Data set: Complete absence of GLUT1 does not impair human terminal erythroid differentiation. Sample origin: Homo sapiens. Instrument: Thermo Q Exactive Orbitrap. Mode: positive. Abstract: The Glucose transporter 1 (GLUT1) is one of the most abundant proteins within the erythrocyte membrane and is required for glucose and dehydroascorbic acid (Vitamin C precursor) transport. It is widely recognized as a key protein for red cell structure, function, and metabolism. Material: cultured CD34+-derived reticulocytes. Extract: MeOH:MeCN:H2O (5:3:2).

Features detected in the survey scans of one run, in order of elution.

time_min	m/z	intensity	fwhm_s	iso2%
4.27	462.146	2.4e4	24	-
4.27	210.933	2.1e4	15	-
4.27	129.954	1.8e4	21	-
4.27	98.971	1.7e4	9	-
4.27	168.990	1.6e4	6	-
4.27	194.118	1.5e4	3	-
4.28	435.949	3.1e4	18	-
4.28	187.960	2.2e4	7	-
4.28	193.921	1.8e4	20	-
4.28	116.952	1.8e4	8	-
4.28	758.220	1.6e4	5	-
4.28	140.966	1.5e4	3	-
4.28	267.156	1.4e4	4	-
4.28	118.069	1.3e4	3	-
4.28	137.096	1.3e4	5	-
4.28	183.962	1.7e4	31	-
4.29	122.072	1.6e4	2	-
4.29	146.165	1.6e4	14	-
4.30	195.912	1.8e4	22	-
4.30	141.935	1.4e4	4	-
4.30	295.896	1.5e4	3	-
4.30	560.913	1.4e4	5	-
4.32	87.506	9.9e4	15	-
4.32	203.952	1.7e4	4	-
4.32	97.992	1.4e4	5	-
4.32	84.056	1.4e4	3	-
4.32	78.501	6.4e4	3	-
4.33	83.039	1.8e4	7	-
4.33	156.982	1.5e4	8	-
4.33	158.081	1.1e4	2	-
4.34	526.953	1.6e4	23	-
4.34	301.141	1.5e4	17	-
4.34	79.520	1.3e4	4	-
4.35	215.912	1.5e4	23	-
4.37	67.055	1.3e4	4	-
4.37	99.532	1.4e4	3	-
4.37	226.052	1.4e4	4	-
4.37	251.929	1.3e4	3	-
4.38	149.953	2.9e4	14	-
4.39	78.501	4.5e4	7	-
4.39	83.039	1.6e4	7	-
4.39	299.079	1.1e4	3	-
4.39	322.076	9.4e3	3	-
4.39	87.056	1.4e4	5	-
4.40	132.102	1.0e4	4	-
4.41	97.010	2.1e4	15	-
4.42	197.060	1.1e4	6	-
4.42	153.948	1.1e4	6	-
4.42	151.950	1.6e4	15	-
4.42	227.200	1.1e4	3	-
4.42	84.064	1.1e4	7	-
4.42	156.975	9.6e3	5	-
4.43	119.975	1.3e4	4	-
4.43	114.948	9.6e3	8	-
4.45	79.520	1.6e4	8	-
4.46	91.009	1.2e4	7	-
4.47	156.982	1.1e4	18	-
4.47	147.945	1.1e4	9	-
4.47	226.052	8.6e3	2	-
4.49	115.051	1.1e4	7	-
4.49	140.985	1.0e4	8	-
4.49	163.075	9.4e3	9	-
4.50	210.933	1.0e4	3	-
4.51	79.055	1.3e4	26	-
4.51	211.931	8.5e3	3	-
4.53	133.101	1.1e4	22	-
4.53	135.081	9.3e3	5	-
4.54	97.010	1.9e4	9	-
4.57	87.506	3.3e4	23	-
4.58	187.960	8.6e3	3	-
4.58	130.017	1.1e4	24	-
4.58	429.088	9.7e3	7	-
4.58	74.069	9.7e3	4	-
4.58	119.086	7.7e3	5	-
4.59	140.985	9.0e3	13	-
4.60	156.975	9.3e3	12	-
4.61	144.138	9.2e3	13	-
4.62	111.117	1.2e4	22	-
4.62	78.501	1.0e4	4	-
4.62	151.148	9.0e3	12	-
4.62	137.060	8.6e3	7	-
4.62	323.996	8.4e3	3	-
4.63	743.193	9.0e3	12	-
4.63	135.926	8.1e3	3	-
4.63	70.074	8.1e3	3	-
4.63	165.091	9.6e3	7	-
4.63	184.144	8.9e3	4	-
4.63	122.060	8.1e3	13	-
4.64	120.965	9.1e3	6	-
4.65	115.964	1.4e5	4	-
4.66	607.922	1.0e4	14	-
4.66	184.969	8.3e3	4	-
4.67	97.009	1.4e4	19	-
4.67	201.972	8.9e3	5	-
4.67	213.185	8.9e3	9	-
4.68	90.904	9.9e3	4	-
4.68	117.091	9.7e3	15	-
4.68	135.081	9.1e3	9	-
4.69	348.070	9.2e3	7	-
4.69	70.074	8.9e3	13	-
